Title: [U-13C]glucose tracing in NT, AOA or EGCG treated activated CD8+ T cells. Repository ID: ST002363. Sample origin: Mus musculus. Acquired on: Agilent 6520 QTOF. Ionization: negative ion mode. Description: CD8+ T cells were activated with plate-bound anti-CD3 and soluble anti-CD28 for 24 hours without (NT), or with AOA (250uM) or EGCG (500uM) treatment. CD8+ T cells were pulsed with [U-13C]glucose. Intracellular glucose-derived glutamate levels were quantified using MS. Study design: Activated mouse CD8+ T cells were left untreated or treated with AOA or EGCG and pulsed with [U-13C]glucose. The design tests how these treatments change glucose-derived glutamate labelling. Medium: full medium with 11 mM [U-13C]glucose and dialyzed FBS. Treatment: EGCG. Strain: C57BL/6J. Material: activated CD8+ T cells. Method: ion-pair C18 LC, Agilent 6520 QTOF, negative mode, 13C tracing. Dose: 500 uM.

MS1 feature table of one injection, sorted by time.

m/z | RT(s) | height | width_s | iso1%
820.807 | 379 | 3.4e3 | 2 | -
888.795 | 379 | 3.0e3 | 2 | -
956.782 | 379 | 2.5e3 | 1 | 50
611.842 | 379 | 2.0e3 | 2 | -
312.885 | 379 | 1.6e3 | 2 | -
769.799 | 379 | 1.4e3 | 1 | -
120.014 | 379 | 1.4e3 | 2 | -
747.819 | 379 | 1.1e3 | 1 | -
826.775 | 379 | 3.1e3 | 2 | -
894.759 | 379 | 2.1e3 | 2 | -
480.870 | 379 | 2.1e3 | 3 | -
619.831 | 379 | 1.4e3 | 2 | -
306.094 | 379 | 1.3e3 | 3 | -
758.787 | 379 | 4.4e3 | 2 | -
300.932 | 379 | 2.7e3 | 7 | -
900.726 | 379 | 2.0e3 | 3 | -
585.835 | 379 | 2.0e3 | 2 | -
186.939 | 379 | 1.9e3 | 7 | -
577.829 | 379 | 1.6e3 | 2 | -
653.822 | 379 | 1.4e3 | 1 | -
761.777 | 379 | 1.2e3 | 2 | -
810.758 | 380 | 3.0e3 | 5 | -
622.809 | 380 | 2.2e3 | 3 | -
974.683 | 380 | 1.3e3 | 2 | -
551.842 | 380 | 1.3e3 | 3 | -
590.792 | 380 | 1.2e3 | 3 | -
884.711 | 380 | 2.9e3 | 5 | -
832.743 | 380 | 2.6e3 | 3 | -
136.983 | 380 | 2.1e3 | 7 | -
952.704 | 380 | 1.7e3 | 3 | -
546.816 | 380 | 1.6e3 | 5 | -
659.791 | 380 | 1.5e3 | 3 | -
968.710 | 380 | 1.2e3 | 2 | -
764.753 | 380 | 2.5e3 | 2 | -
86.986 | 380 | 1.9e3 | 7 | -
617.803 | 380 | 1.5e3 | 2 | -
154.972 | 380 | 1.2e3 | 7 | -
662.775 | 380 | 1.1e3 | 2 | -
906.692 | 381 | 1.5e3 | 5 | -
244.898 | 381 | 1.2e3 | 4 | -
